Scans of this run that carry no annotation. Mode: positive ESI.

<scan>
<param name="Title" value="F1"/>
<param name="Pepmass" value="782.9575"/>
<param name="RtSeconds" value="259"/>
<masses>462.2661 480.2758 481.2802 482.2759 498.2859 499.2893 516.2958 533.3217 538.2781 539.2776</masses>
<heights>187 1000 315 110 288 78 219 76 203 53</heights>
</scan>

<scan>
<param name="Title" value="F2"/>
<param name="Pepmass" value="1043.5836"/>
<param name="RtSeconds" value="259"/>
<masses>480.2733 481.2780 498.2862 516.2939 517.3010 533.3248 538.2797 1031.5919 1032.5923 1033.6046</masses>
<heights>1000 275 513 556 144 173 443 687 641 301</heights>
</scan>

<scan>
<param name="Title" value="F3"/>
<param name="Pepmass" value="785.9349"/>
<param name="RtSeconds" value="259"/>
<masses>462.2619 463.2693 480.2763 481.2791 482.2760 498.2852 499.2904 516.3010 538.2754 539.2828</masses>
<heights>252 85 1000 355 112 258 75 191 406 105</heights>
</scan>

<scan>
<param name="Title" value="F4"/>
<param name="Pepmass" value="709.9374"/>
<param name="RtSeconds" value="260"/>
<masses>86.1031 186.1211 212.1113 214.1183 215.1229 244.1664 299.2047 327.2014 480.2750 546.8322</masses>
<heights>82 157 94 1000 194 315 254 318 87 108</heights>
</scan>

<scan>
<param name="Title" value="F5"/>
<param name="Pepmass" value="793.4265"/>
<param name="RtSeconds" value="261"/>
<masses>126.0246 462.2659 480.2737 481.2789 482.2747 498.2850 499.2878 516.2997 538.2812 539.2839</masses>
<heights>165 304 1000 475 155 361 115 172 581 164</heights>
</scan>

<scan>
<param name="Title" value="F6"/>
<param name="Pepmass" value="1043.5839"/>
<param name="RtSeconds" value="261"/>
<masses>480.2738 481.2830 498.2863 514.2776 516.2924 538.2798 539.2776 1031.5972 1032.5911 1033.5890</masses>
<heights>754 306 485 231 593 338 178 1000 434 262</heights>
</scan>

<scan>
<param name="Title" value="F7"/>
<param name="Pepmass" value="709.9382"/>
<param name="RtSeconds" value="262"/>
<masses>186.1210 214.1186 215.1229 244.1663 299.2084 327.2009 357.2458 546.8433 547.3474 709.9436</masses>
<heights>117 1000 95 322 302 561 134 80 106 107</heights>
</scan>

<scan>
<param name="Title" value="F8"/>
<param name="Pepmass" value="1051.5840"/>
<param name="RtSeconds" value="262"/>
<masses>480.2755 481.2807 498.2823 516.2954 533.3295 538.2780 539.2869 1031.5858 1032.5986 1033.5988</masses>
<heights>821 303 341 471 193 1000 288 648 445 212</heights>
</scan>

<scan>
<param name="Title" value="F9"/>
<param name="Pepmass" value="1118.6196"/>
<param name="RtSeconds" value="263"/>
<masses>462.2691 480.2788 489.3128 531.2548 532.2554 588.3801 694.3170 695.3159 972.5506 1118.6295</masses>
<heights>58 146 51 1000 260 115 204 113 48 388</heights>
</scan>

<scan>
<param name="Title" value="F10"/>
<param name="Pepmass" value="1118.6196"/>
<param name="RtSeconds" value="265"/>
<masses>425.3115 475.2915 480.2729 531.2547 532.2572 588.3829 694.3202 695.3145 972.5560 1118.6195</masses>
<heights>130 118 87 1000 337 106 137 114 61 458</heights>
</scan>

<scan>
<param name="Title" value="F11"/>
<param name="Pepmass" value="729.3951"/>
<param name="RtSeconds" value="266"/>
<masses>86.1035 129.1034 147.0761 183.1115 213.1569 244.1283 245.1294 315.1587 462.2658 586.2621</masses>
<heights>87 100 91 87 115 1000 104 119 118 94</heights>
</scan>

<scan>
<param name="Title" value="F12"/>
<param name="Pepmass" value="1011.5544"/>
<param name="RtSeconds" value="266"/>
<masses>462.2571 480.2799 481.2800 496.2713 497.2760 498.2879 499.2843 500.2791 516.3005 517.3004</masses>
<heights>113 365 211 1000 243 234 103 73 98 79</heights>
</scan>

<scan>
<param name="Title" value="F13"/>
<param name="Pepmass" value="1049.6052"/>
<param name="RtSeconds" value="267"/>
<masses>480.2733 496.2726 497.2717 498.2837 516.2987 518.2538 533.3221 536.2601 538.2764 1031.5880</masses>
<heights>771 1000 430 422 339 365 484 386 763 432</heights>
</scan>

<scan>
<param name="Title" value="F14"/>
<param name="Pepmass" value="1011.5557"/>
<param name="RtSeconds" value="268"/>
<masses>126.0233 450.2616 462.2682 464.2780 478.2629 480.2729 481.2780 496.2737 497.2826 498.2928</masses>
<heights>74 98 208 119 200 572 140 1000 331 106</heights>
</scan>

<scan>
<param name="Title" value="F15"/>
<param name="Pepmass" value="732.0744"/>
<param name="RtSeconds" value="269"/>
<masses>120.0844 129.1060 136.0788 147.0798 169.0987 244.1274 245.1334 279.0890 315.1601 480.2806</masses>
<heights>99 144 283 105 84 1000 156 105 195 143</heights>
</scan>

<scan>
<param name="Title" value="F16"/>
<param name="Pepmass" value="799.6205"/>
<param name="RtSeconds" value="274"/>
<masses>337.2522 462.2632 463.2687 464.2918 480.2748 481.2756 498.2871 516.3018 533.3288 538.2819</masses>
<heights>337 1000 202 150 356 207 381 349 233 396</heights>
</scan>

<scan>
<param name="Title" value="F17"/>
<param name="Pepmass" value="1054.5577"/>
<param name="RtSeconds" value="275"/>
<masses>462.2668 480.2758 498.2892 499.2892 516.2931 533.3214 538.2791 1031.5968 1032.5986 1033.5939</masses>
<heights>708 686 652 364 708 555 1000 662 600 393</heights>
</scan>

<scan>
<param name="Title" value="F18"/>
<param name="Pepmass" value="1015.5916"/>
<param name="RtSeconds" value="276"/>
<masses>462.2652 463.2705 464.2716 480.2754 481.2810 482.2850 498.2856 499.2873 516.2977 517.2982</masses>
<heights>1000 243 113 944 291 105 850 250 385 109</heights>
</scan>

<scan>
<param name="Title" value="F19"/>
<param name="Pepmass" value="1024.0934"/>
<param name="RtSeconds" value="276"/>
<masses>462.2618 480.2731 498.2852 499.2917 516.2962 517.3011 518.2935 1015.5972 1016.6130 1017.5955</masses>
<heights>390 549 1000 251 768 279 144 306 336 134</heights>
</scan>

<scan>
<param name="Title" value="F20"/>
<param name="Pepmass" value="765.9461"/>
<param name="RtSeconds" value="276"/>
<masses>462.2638 463.2654 464.2791 480.2758 481.2760 482.2835 498.2875 499.2892 516.2998 517.2990</masses>
<heights>1000 251 193 713 202 126 475 226 388 146</heights>
</scan>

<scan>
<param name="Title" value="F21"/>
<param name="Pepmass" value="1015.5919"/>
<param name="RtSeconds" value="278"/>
<masses>337.2518 462.2645 463.2682 464.2742 480.2765 481.2811 498.2868 499.2898 516.2967 517.3025</masses>
<heights>132 1000 365 153 890 302 935 209 501 116</heights>
</scan>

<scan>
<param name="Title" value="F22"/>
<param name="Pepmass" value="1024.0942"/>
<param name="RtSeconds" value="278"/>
<masses>462.2672 463.2679 480.2762 481.2807 498.2879 499.2905 500.2938 516.2973 517.3135 1015.5950</masses>
<heights>610 160 693 202 834 267 150 1000 255 311</heights>
</scan>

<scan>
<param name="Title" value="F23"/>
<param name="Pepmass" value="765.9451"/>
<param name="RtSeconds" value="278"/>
<masses>337.2513 462.2666 463.2701 464.2763 480.2796 481.2811 498.2867 499.2893 516.2948 517.2935</masses>
<heights>99 1000 353 229 657 182 590 247 408 104</heights>
</scan>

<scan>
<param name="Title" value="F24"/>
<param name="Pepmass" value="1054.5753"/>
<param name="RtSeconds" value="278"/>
<masses>462.2647 480.2741 498.2871 516.2955 533.3243 538.2765 539.2798 1031.5958 1032.5759 1033.5873</masses>
<heights>810 578 1000 881 884 971 437 755 535 913</heights>
</scan>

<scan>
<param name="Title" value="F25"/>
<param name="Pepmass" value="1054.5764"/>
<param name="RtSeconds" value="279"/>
<masses>462.2657 463.2697 480.2742 498.2870 499.2946 516.2958 517.3006 538.2791 539.2785 1033.5961</masses>
<heights>506 220 391 499 248 390 191 1000 308 192</heights>
</scan>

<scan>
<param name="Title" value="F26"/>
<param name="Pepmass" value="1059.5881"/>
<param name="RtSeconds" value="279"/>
<masses>462.2667 480.2704 498.2849 516.2944 533.3221 534.3260 538.2759 1031.5861 1032.5879 1033.6017</masses>
<heights>365 260 460 1000 806 261 226 702 400 214</heights>
</scan>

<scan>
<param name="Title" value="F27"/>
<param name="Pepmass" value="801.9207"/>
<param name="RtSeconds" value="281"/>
<masses>462.2623 463.2683 480.2749 481.2764 498.2874 499.2934 516.2944 517.3016 538.2824 539.2838</masses>
<heights>1000 340 603 219 640 147 622 169 272 162</heights>
</scan>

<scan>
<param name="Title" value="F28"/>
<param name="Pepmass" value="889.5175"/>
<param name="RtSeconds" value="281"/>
<masses>302.1489 326.2402 337.2447 425.3093 462.2634 465.2086 475.2926 489.3116 490.3077 588.3769</masses>
<heights>1000 302 214 363 604 251 253 352 207 380</heights>
</scan>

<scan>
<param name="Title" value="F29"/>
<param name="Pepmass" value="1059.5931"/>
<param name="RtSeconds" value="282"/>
<masses>462.2668 480.2722 498.2826 516.2986 533.3268 534.3253 538.2808 1031.5898 1032.5970 1053.5659</masses>
<heights>476 222 354 494 1000 304 233 509 340 302</heights>
</scan>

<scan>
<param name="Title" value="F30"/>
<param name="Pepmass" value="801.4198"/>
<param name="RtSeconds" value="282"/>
<masses>462.2661 463.2696 480.2766 498.2873 499.2894 500.2930 516.2985 517.3005 533.3192 538.2775</masses>
<heights>1000 345 797 850 336 261 752 233 336 267</heights>
</scan>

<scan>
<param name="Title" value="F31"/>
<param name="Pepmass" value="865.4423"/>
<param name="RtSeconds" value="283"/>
<masses>256.1303 280.1634 295.1401 436.2181 437.2242 454.2315 462.2658 535.2874 536.2868 553.2963</masses>
<heights>310 429 288 1000 227 183 518 917 263 230</heights>
</scan>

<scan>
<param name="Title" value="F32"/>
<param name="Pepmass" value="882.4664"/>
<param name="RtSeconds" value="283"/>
<masses>280.1562 436.2177 437.2254 454.2244 462.2617 480.2735 535.2867 536.2904 553.2991 700.3788</masses>
<heights>141 549 169 228 426 158 1000 203 331 189</heights>
</scan>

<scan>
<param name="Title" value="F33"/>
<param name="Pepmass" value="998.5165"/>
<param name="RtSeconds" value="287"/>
<masses>226.1189 462.2636 463.2701 464.2763 480.2811 481.2754 498.2813 499.2809 516.2993 768.4813</masses>
<heights>104 1000 300 141 485 232 164 133 111 108</heights>
</scan>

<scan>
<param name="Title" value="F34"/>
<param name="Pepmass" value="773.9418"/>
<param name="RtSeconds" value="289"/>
<masses>337.2466 462.2681 463.2698 464.2693 480.2794 481.2779 498.2858 499.2961 516.2933 517.3028</masses>
<heights>130 1000 333 168 640 162 620 138 464 120</heights>
</scan>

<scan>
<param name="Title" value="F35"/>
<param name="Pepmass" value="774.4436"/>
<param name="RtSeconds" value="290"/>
<masses>120.0833 337.2513 462.2619 463.2689 480.2758 481.2811 498.2843 499.2873 516.2974 538.2819</masses>
<heights>136 277 1000 255 547 252 368 284 470 203</heights>
</scan>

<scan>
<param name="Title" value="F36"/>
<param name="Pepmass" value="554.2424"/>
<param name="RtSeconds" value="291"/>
<masses>136.0771 148.0051 201.1240 395.2622 413.2633 484.2498 502.2626 520.2685 536.2313 554.2466</masses>
<heights>113 503 134 139 178 193 111 191 163 1000</heights>
</scan>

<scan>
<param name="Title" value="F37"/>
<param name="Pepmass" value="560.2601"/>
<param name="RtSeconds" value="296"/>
<masses>129.1042 153.1418 199.1557 231.1013 252.1441 260.9857 321.2756 522.3270 558.2339 560.2573</masses>
<heights>138 72 117 89 69 78 70 68 107 1000</heights>
</scan>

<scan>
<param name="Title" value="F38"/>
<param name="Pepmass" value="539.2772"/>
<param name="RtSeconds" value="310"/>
<masses>148.0064 150.0089 337.2502 395.2536 396.2596 413.2750 484.2474 485.2540 487.2769 520.2689</masses>
<heights>1000 85 89 270 111 171 320 105 83 80</heights>
</scan>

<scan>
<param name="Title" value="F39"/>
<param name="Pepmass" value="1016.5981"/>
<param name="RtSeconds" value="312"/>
<masses>462.2657 463.2714 464.2810 480.2707 482.2918 498.2854 500.3037 501.3073 516.2946 1016.5864</masses>
<heights>353 188 629 440 369 625 1000 292 454 235</heights>
</scan>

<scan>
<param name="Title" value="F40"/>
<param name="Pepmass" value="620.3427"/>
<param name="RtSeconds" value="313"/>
<masses>201.1032 331.9435 353.9533 393.9737 415.9672 475.9972 477.9906 540.0017 541.0002 558.0203</masses>
<heights>144 160 225 173 198 182 373 1000 148 311</heights>
</scan>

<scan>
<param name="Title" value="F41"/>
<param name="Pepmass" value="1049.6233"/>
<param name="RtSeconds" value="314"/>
<masses>319.1971 357.1393 357.1773 462.2646 464.2790 465.2931 470.2212 482.2878 500.3076 522.2809</masses>
<heights>544 427 240 365 1000 244 414 267 298 238</heights>
</scan>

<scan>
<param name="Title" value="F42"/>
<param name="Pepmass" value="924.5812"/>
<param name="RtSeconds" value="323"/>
<masses>284.1954 462.2635 463.2672 464.2764 480.2749 482.2981 498.2899 516.2950 922.0082 923.0126</masses>
<heights>39 172 93 74 174 39 146 70 1000 255</heights>
</scan>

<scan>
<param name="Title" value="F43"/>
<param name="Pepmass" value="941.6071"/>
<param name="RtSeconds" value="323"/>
<masses>462.2708 464.2765 480.2740 498.2864 499.2860 516.2953 517.2983 533.3232 535.3237 538.2933</masses>
<heights>490 129 360 1000 193 687 220 424 176 241</heights>
</scan>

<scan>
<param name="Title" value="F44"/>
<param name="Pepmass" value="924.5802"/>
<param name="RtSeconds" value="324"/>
<masses>369.2853 462.2696 480.2786 498.2840 499.2891 500.3049 516.2962 517.2934 922.0108 923.0207</masses>
<heights>31 32 54 67 27 35 122 36 1000 178</heights>
</scan>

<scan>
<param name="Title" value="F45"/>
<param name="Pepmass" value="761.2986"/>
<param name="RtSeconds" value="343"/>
<masses>129.1023 169.0995 184.0760 299.0970 299.1382 300.1353 475.1678 476.1694 757.3927 758.3975</masses>
<heights>63 59 429 83 1000 188 264 73 129 167</heights>
</scan>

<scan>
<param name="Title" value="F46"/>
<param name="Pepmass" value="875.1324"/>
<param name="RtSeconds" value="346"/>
<masses>212.1035 227.0683 230.1140 244.0929 245.1048 275.1328 358.1717 376.1844 377.1829 617.3233</masses>
<heights>160 127 217 1000 141 312 116 326 151 179</heights>
</scan>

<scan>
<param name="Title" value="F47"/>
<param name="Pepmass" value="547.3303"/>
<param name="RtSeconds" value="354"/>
<masses>147.0791 157.0628 175.0711 186.0899 193.0814 211.2072 244.0927 268.2270 337.2464 396.2891</masses>
<heights>602 427 617 264 1000 328 430 382 343 218</heights>
</scan>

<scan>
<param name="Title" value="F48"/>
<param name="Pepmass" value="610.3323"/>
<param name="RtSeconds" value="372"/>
<masses>81.0754 104.1087 123.1237 158.0829 176.0949 220.0400 329.2465 337.2705 338.2776 399.3156</masses>
<heights>93 104 78 69 243 201 100 1000 327 121</heights>
</scan>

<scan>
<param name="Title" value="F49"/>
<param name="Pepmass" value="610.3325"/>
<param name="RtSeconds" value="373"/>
<masses>110.1066 122.0647 158.0808 161.1271 220.0401 221.0464 238.0481 337.2730 338.2783 462.2670</masses>
<heights>82 110 284 91 143 120 79 1000 188 126</heights>
</scan>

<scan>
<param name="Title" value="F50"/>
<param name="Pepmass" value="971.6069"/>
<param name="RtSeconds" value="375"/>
<masses>104.1095 184.0759 337.2707 476.3172 494.3220 495.3258 496.3243 500.2728 516.2982 544.2710</masses>
<heights>93 181 73 60 1000 267 76 65 43 28</heights>
</scan>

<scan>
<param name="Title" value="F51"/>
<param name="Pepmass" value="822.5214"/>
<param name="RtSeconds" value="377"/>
<masses>146.9828 184.0745 337.2740 483.2462 484.2472 485.2532 520.3384 542.3190 543.3223 544.3281</masses>
<heights>196 109 45 491 131 23 29 1000 266 47</heights>
</scan>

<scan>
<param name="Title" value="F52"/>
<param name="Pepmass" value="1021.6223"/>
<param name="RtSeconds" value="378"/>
<masses>104.1092 184.0738 185.0770 483.2378 504.3013 520.3359 521.3431 542.3188 543.3219 544.3337</masses>
<heights>61 1000 127 69 78 907 230 496 196 75</heights>
</scan>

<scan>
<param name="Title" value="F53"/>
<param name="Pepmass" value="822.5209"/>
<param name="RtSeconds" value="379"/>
<masses>104.1080 146.9854 184.0710 337.2743 483.2434 484.2514 542.3220 543.3212 544.3265 566.3193</masses>
<heights>35 144 104 44 551 94 1000 339 31 74</heights>
</scan>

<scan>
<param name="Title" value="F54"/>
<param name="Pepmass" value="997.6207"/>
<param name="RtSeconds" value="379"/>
<masses>184.0746 185.0789 478.2889 500.2703 520.3364 521.3420 522.2551 522.3432</masses>
<heights>689 39 43 27 1000 265 46 56</heights>
</scan>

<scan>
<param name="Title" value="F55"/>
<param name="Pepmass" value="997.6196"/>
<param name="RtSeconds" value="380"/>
<masses>184.0743 185.0764 337.2751 478.2896 500.2755 520.3381 521.3413 522.2592 522.3447 524.2738</masses>
<heights>635 39 44 161 91 1000 309 78 33 40</heights>
</scan>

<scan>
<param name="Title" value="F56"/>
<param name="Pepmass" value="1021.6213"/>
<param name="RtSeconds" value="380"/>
<masses>184.0744 185.0807 478.2953 500.2761 520.3364 542.3189 543.3221 544.3375 545.3405 546.3459</masses>
<heights>845 84 77 102 156 445 142 1000 367 93</heights>
</scan>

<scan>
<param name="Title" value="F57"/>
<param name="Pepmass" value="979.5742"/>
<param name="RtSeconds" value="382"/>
<masses>337.2715 338.2760 361.2717 460.2820 478.2906 479.2975 484.2796 500.2756 502.2914 503.2936</masses>
<heights>261 79 263 136 733 172 123 130 1000 311</heights>
</scan>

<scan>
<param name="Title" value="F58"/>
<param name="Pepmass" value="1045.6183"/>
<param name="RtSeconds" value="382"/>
<masses>104.1108 184.0739 520.3376 521.3409 522.3440 523.3465 542.3202 543.3242 1041.6779 1042.6799</masses>
<heights>45 66 1000 462 159 34 114 33 82 41</heights>
</scan>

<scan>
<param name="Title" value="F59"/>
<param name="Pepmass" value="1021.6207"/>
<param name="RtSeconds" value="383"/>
<masses>104.1112 184.0756 520.3380 521.3409 522.3458 542.3209 543.3249 544.3375 545.3417</masses>
<heights>48 67 1000 292 48 87 26 244 61</heights>
</scan>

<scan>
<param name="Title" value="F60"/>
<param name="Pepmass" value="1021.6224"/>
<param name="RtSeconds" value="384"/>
<masses>104.1118 184.0736 520.3371 521.3416 522.3332 542.3214 543.3215 544.3369 545.3398 568.3376</masses>
<heights>104 116 1000 313 50 242 43 657 186 82</heights>
</scan>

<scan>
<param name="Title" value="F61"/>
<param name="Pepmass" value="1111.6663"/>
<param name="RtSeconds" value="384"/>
<masses>104.1115 520.3346 542.3217 544.3367 545.3410 566.3218 568.3370 569.3435 590.3207 1111.6710</masses>
<heights>459 353 794 1000 371 343 868 321 561 284</heights>
</scan>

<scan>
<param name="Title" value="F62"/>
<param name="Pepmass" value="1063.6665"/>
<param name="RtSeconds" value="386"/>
<masses>104.1109 184.0741 520.3370 521.3420 542.3192 543.3232 544.3375 545.3408 1061.6569 1063.6742</masses>
<heights>214 132 882 258 1000 318 835 242 203 385</heights>
</scan>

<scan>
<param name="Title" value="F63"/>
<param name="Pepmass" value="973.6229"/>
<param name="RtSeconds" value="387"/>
<masses>104.1110 184.0745 313.2713 496.3375 502.3244 518.3223 520.3378 521.3408 522.3513 542.3191</masses>
<heights>83 198 50 77 23 30 1000 334 47 47</heights>
</scan>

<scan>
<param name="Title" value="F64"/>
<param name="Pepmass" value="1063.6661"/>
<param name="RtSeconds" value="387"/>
<masses>184.0750 518.3232 520.3370 521.3356 542.3190 543.3224 544.3337 566.3243 1061.6564 1063.6724</masses>
<heights>140 163 692 187 1000 268 514 148 193 295</heights>
</scan>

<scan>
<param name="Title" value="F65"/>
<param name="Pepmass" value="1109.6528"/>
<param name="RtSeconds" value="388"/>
<masses>104.1111 184.0740 496.3374 518.3175 520.3362 521.3359 542.3221 544.3351 566.3151 590.3213</masses>
<heights>370 260 317 476 1000 445 435 221 126 183</heights>
</scan>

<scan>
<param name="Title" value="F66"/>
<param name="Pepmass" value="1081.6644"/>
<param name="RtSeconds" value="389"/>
<masses>104.1114 184.0749 496.3358 497.3387 498.3373 518.3168 519.3292 520.3328 542.3160 590.3123</masses>
<heights>32 358 1000 252 36 118 30 29 29 22</heights>
</scan>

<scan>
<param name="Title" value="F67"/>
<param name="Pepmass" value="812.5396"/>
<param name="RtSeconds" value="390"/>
<masses>104.1110 146.9843 184.0735 313.2757 459.2460 460.2482 518.3199 519.3216 520.3227 542.3144</masses>
<heights>28 120 129 60 405 103 1000 182 34 21</heights>
</scan>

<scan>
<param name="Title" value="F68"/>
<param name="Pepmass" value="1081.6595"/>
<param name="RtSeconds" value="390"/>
<masses>104.1121 184.0737 496.3356 497.3370 498.3542 518.3204 519.3112 520.3398 542.3210 543.3275</masses>
<heights>115 446 1000 219 64 329 50 99 83 53</heights>
</scan>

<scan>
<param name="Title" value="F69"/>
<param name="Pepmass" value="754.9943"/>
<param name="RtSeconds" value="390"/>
<masses>184.0344 184.0737 240.0993 460.2474 496.3336 497.3370 510.3487 518.3211 519.3307 520.3424</masses>
<heights>64 1000 58 74 506 148 60 672 222 83</heights>
</scan>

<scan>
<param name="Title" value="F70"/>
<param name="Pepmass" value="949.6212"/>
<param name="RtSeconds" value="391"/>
<masses>184.0741 185.0769 478.3288 496.3370 497.3411 498.2619 498.3379 518.3194</masses>
<heights>974 61 30 1000 286 23 31 27</heights>
</scan>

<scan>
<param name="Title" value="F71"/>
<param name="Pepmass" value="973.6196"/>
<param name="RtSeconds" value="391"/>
<masses>104.1105 184.0736 454.2897 459.2515 496.3348 518.3185 519.3235 520.3374 521.3412 522.3477</masses>
<heights>73 214 47 58 104 604 120 1000 332 72</heights>
</scan>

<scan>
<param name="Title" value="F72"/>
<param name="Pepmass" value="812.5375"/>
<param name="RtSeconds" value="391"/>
<masses>104.1105 146.9844 184.0750 313.2720 459.2457 460.2438 518.3188 519.3260 520.3293 542.3104</masses>
<heights>103 141 253 113 425 82 1000 177 51 38</heights>
</scan>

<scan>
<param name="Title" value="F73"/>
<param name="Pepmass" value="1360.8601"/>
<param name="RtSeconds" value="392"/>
<masses>313.2728 436.2806 454.2901 455.2939 456.2965 907.5767 908.5799 909.5892</masses>
<heights>22 34 1000 240 42 215 106 29</heights>
</scan>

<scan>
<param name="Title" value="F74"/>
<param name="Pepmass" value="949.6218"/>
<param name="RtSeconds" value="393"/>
<masses>184.0741 185.0773 313.2742 454.2895 476.2719 496.3365 497.3405 498.2542 498.3412</masses>
<heights>609 30 35 94 27 1000 250 46 43</heights>
</scan>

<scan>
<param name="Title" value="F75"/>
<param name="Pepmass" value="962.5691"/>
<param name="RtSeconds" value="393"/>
<masses>184.0739 313.2720 314.2755 393.2361 436.2796 454.2918 455.2914 496.3424 508.3380 518.3146</masses>
<heights>103 678 151 83 283 1000 198 76 85 79</heights>
</scan>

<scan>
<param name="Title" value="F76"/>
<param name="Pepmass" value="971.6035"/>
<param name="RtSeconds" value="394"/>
<masses>104.1113 184.0731 459.2492 496.3370 497.3442 518.3201 519.3217 520.3364 521.3336</masses>
<heights>124 59 67 501 77 1000 220 154 39</heights>
</scan>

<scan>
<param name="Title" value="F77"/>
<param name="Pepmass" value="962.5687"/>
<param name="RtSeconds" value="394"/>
<masses>184.0747 216.0592 313.2731 437.2915 454.2943 455.2949 496.3370 497.3421 518.3151 519.3276</masses>
<heights>149 119 365 151 709 211 1000 503 648 283</heights>
</scan>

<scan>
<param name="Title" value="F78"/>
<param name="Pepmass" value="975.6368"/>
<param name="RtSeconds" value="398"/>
<masses>104.1112 184.0750 496.3391 497.3420 498.3412 518.3214 519.3214 520.3371 522.3515</masses>
<heights>92 145 1000 256 34 71 31 22 27</heights>
</scan>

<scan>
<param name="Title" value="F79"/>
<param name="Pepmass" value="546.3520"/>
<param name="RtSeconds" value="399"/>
<masses>86.1015 104.1121 125.0036 146.9843 184.0749 185.0767 339.2886 340.2888 485.2621 546.3525</masses>
<heights>34 154 45 243 1000 50 166 45 80 43</heights>
</scan>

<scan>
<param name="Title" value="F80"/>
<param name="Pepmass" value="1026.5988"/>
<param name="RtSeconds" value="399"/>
<masses>104.1113 184.0745 459.2493 496.3392 497.3409 518.3190 519.3243 520.3326 522.3533 544.3385</masses>
<heights>92 129 45 153 68 1000 263 82 141 59</heights>
</scan>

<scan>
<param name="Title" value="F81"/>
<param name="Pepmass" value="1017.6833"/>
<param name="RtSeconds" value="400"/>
<masses>104.1108 184.0747 496.3384 497.3403 518.3196 519.3246 520.3335 522.3527 523.3574 1017.6867</masses>
<heights>207 488 1000 286 854 329 160 683 196 278</heights>
</scan>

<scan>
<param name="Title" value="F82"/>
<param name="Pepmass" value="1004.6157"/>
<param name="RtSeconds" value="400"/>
<masses>104.1119 184.0744 496.3368 497.3409 498.3416 518.3181 519.3235 522.3524 523.3561</masses>
<heights>52 226 1000 271 40 86 23 249 65</heights>
</scan>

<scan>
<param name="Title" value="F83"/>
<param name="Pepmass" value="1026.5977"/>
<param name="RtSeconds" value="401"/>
<masses>104.1111 184.0757 459.2451 496.3375 518.3184 519.3265 520.3325 522.3513 544.3393 546.3563</masses>
<heights>170 163 129 213 1000 331 132 163 218 155</heights>
</scan>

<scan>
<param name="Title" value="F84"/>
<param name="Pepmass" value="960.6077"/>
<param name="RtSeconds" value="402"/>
<masses>339.2879 340.2920 419.2556 462.2964 463.3005 480.3068 481.3101 482.3132</masses>
<heights>350 68 39 191 45 1000 263 53</heights>
</scan>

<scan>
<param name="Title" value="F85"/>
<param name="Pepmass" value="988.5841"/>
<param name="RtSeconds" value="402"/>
<masses>104.1108 184.0731 339.2877 340.2890 462.2936 480.3067 481.3113 496.3375 497.3399 518.3176</masses>
<heights>97 98 396 104 168 825 226 1000 176 100</heights>
</scan>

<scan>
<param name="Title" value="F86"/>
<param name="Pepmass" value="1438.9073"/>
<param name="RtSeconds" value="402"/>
<masses>480.3063 481.3119 482.3079 496.3377 497.3412 518.3195 522.3544 959.6129 960.6138 961.6115</masses>
<heights>1000 285 37 66 32 24 96 169 78 30</heights>
</scan>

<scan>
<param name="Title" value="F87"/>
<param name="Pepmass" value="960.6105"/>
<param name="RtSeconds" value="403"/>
<masses>184.0751 339.2860 340.2902 462.2940 480.3049 481.3083 482.3130 522.3519 523.3559 524.3571</masses>
<heights>99 395 93 185 1000 248 69 890 258 58</heights>
</scan>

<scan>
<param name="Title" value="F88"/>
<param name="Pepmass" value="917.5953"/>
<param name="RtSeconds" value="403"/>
<masses>216.0633 339.2849 340.2872 438.2945 439.3016 462.2958 480.3061 481.3089 482.3089 544.3328</masses>
<heights>53 396 95 449 89 192 1000 236 50 55</heights>
</scan>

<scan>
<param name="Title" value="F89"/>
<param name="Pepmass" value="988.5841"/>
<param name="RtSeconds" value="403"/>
<masses>104.1092 184.0750 339.2862 462.2943 480.3018 481.3075 496.3347 497.3417 522.3528 544.3324</masses>
<heights>149 161 372 224 741 271 1000 213 317 228</heights>
</scan>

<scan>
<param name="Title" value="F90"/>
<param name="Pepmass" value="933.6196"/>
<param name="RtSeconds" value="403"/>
<masses>104.1122 184.0726 339.2886 454.2907 480.3049 496.3371 497.3390 498.3408 522.3510 544.3397</masses>
<heights>104 136 43 48 74 1000 306 56 44 49</heights>
</scan>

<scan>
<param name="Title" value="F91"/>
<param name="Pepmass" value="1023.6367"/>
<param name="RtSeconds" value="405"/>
<masses>104.1101 184.0746 496.3350 497.3383 518.3220 522.3523 523.3594 524.3611 544.3339 545.3365</masses>
<heights>179 128 187 179 112 580 295 103 1000 303</heights>
</scan>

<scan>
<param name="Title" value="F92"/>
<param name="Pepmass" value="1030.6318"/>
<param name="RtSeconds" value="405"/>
<masses>104.1106 184.0750 496.3324 504.3411 518.3186 522.3519 523.3557 524.3513 544.3347 545.3389</masses>
<heights>113 91 29 31 33 1000 245 34 196 53</heights>
</scan>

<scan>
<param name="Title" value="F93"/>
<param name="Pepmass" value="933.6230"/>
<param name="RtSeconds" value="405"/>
<masses>104.1107 184.0717 185.0797 480.3069 496.3382 497.3399 522.3481 523.3521 544.3317 545.3355</masses>
<heights>167 130 66 73 1000 293 297 71 174 82</heights>
</scan>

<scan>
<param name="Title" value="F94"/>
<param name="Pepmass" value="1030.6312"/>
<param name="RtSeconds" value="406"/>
<masses>104.1112 184.0749 496.3365 510.3531 518.3173 522.3531 523.3550 524.3565 544.3375 545.3392</masses>
<heights>46 102 29 32 40 1000 240 45 180 64</heights>
</scan>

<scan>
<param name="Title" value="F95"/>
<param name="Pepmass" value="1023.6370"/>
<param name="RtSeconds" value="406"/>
<masses>104.1111 184.0747 485.2589 496.3372 497.3398 518.3204 522.3531 523.3568 544.3337 545.3407</masses>
<heights>205 128 85 159 121 166 487 307 1000 253</heights>
</scan>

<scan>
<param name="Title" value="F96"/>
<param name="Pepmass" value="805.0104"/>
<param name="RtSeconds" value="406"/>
<masses>104.1111 485.2632 496.3340 502.3308 518.3259 522.3623 523.3456 544.3380 545.3361 546.3424</masses>
<heights>294 130 46 59 94 83 64 1000 289 55</heights>
</scan>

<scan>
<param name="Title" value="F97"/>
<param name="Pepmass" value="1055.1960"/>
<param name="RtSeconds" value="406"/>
<masses>104.1103 496.3375 518.3229 522.3504 523.3546 524.3682 544.3373 545.3348 546.3439 1043.7162</masses>
<heights>61 83 70 398 95 40 1000 265 73 50</heights>
</scan>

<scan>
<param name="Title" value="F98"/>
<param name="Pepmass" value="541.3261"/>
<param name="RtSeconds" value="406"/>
<masses>104.1111 146.9843 184.0733 339.2861 483.2518 485.2605 486.2638</masses>
<heights>454 58 23 36 21 1000 56</heights>
</scan>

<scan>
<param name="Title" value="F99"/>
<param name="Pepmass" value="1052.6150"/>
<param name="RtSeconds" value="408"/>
<masses>104.1123 485.2602 496.3402 518.3159 522.3540 523.3564 544.3333 545.3387 546.3463 756.5603</masses>
<heights>172 113 109 71 561 167 1000 298 75 63</heights>
</scan>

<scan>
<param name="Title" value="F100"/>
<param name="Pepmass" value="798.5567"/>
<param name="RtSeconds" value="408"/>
<masses>104.1113 184.0731 441.2313 443.2517 444.2535 445.2706 459.2428 502.3237 503.3256 544.3445</masses>
<heights>193 110 99 326 133 76 320 1000 320 77</heights>
</scan>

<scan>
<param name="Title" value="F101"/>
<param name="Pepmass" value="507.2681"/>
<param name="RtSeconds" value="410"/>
<masses>104.1111 125.0058 155.0110 176.9928 184.0733 195.0028 313.2725 337.2700 338.2805 507.2645</masses>
<heights>184 43 33 44 1000 186 76 165 44 39</heights>
</scan>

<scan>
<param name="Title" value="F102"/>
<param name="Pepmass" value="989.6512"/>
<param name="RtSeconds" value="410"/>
<masses>104.1080 184.0752 468.2987 480.3078 496.3353 504.3385 522.3524 523.3559 524.3583 544.3335</masses>
<heights>85 103 71 81 145 77 1000 300 70 74</heights>
</scan>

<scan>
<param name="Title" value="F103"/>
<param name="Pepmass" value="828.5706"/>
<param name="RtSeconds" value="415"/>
<masses>104.1115 473.2606 474.2666 530.3555 531.3499 532.3342 533.3389 534.3404 571.3399</masses>
<heights>223 288 38 65 38 1000 208 55 24</heights>
</scan>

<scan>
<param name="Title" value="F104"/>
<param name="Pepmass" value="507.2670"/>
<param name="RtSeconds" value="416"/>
<masses>86.1017 104.1111 125.0022 176.9932 184.0747 195.0037 313.2727 327.2887 337.2727 507.2698</masses>
<heights>38 282 65 61 1000 122 80 36 46 34</heights>
</scan>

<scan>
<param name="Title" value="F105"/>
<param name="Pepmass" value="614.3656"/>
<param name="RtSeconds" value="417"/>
<masses>95.0874 122.0660 126.0261 158.0832 220.0411 317.1991 338.2663 340.2858 341.3051 342.3073</masses>
<heights>98 84 74 270 110 65 69 99 1000 252</heights>
</scan>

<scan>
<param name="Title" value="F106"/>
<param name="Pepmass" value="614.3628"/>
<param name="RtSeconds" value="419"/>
<masses>122.0613 140.0732 148.0082 158.0840 176.0951 220.0369 321.2358 339.2867 341.3018 342.3056</masses>
<heights>115 134 104 367 175 249 93 108 1000 333</heights>
</scan>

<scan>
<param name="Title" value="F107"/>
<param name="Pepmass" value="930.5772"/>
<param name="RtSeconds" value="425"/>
<masses>184.0735 313.2715 341.3034 342.3095 343.3068 482.3249 483.3337 493.2381 518.3231 544.3431</masses>
<heights>63 142 1000 181 45 209 82 50 72 58</heights>
</scan>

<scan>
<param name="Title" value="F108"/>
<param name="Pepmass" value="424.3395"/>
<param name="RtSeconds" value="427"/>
<masses>81.0743 85.0341 95.0899 105.0763 109.1062 144.1042 177.1565 253.1485 263.2499 424.3398</masses>
<heights>129 1000 62 64 164 173 66 67 62 631</heights>
</scan>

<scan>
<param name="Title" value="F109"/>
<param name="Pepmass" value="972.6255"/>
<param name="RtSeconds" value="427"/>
<masses>184.0743 185.0772 341.3036 522.3591 524.3689 525.3726 526.3721 546.3542</masses>
<heights>1000 51 101 29 816 173 42 46</heights>
</scan>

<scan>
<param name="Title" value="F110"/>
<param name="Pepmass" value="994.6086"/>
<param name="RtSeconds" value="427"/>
<masses>341.3040 342.3042 482.3172 483.3312 487.2728 518.3119 546.3497 547.3521 548.3035 548.3631</masses>
<heights>104 28 106 38 129 30 1000 391 40 42</heights>
</scan>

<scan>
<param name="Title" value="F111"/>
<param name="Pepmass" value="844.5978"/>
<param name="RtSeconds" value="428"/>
<masses>86.1010 146.9832 341.3044 342.3177 487.2787 488.2824 544.3402 546.3522 547.3548 548.3563</masses>
<heights>29 167 89 25 426 137 28 1000 279 102</heights>
</scan>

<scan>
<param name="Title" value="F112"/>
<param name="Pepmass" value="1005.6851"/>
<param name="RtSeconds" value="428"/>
<masses>184.0742 185.0771 341.3030 482.3229 522.3591 524.3687 525.3734 526.2880 526.3743 546.3572</masses>
<heights>848 57 79 102 46 1000 259 43 47 27</heights>
</scan>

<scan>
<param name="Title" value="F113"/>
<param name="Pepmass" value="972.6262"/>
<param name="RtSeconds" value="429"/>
<masses>184.0746 341.3084 342.3040 482.3198 504.3060 522.3472 524.3680 525.3758 526.2900 527.2938</masses>
<heights>1000 132 48 79 167 63 704 228 94 51</heights>
</scan>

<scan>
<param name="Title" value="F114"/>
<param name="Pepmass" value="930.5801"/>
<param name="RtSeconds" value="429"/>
<masses>198.0547 216.0634 341.3036 342.3091 421.2667 464.3109 465.3141 482.3214 483.3250 484.3277</masses>
<heights>37 66 617 189 79 299 80 1000 303 65</heights>
</scan>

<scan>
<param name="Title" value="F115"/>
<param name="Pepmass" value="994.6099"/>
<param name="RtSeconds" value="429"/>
<masses>184.0740 341.3029 342.3073 464.3124 482.3226 483.3228 504.3073 524.3687 525.3725 546.3516</masses>
<heights>642 629 194 173 1000 386 581 319 173 512</heights>
</scan>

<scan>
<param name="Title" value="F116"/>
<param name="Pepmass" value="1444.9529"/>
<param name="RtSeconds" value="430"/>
<masses>482.3222 483.3282 484.3263 963.6421 964.6447 965.6440 966.6475 1444.9681</masses>
<heights>589 132 21 1000 536 160 24 41</heights>
</scan>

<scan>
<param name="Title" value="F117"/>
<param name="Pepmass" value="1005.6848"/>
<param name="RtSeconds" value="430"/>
<masses>184.0747 341.3008 464.3139 482.3236 483.3242 522.3546 524.3673 525.3718 526.2921 526.3737</masses>
<heights>657 154 90 331 85 80 1000 230 66 56</heights>
</scan>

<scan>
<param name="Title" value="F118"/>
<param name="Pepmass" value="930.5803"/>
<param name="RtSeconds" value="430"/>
<masses>216.0642 310.3082 341.3040 342.3057 421.2691 464.3094 465.3214 482.3229 483.3246 484.3295</masses>
<heights>45 36 534 111 78 196 43 1000 241 30</heights>
</scan>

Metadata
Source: Mus musculus
MS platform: maXis 4G
Sample: material: duodenum; extract: methanol-water (7:3); treatment: taurocholic acid gavage
Title: Bile acids gavage experiment
MassIVE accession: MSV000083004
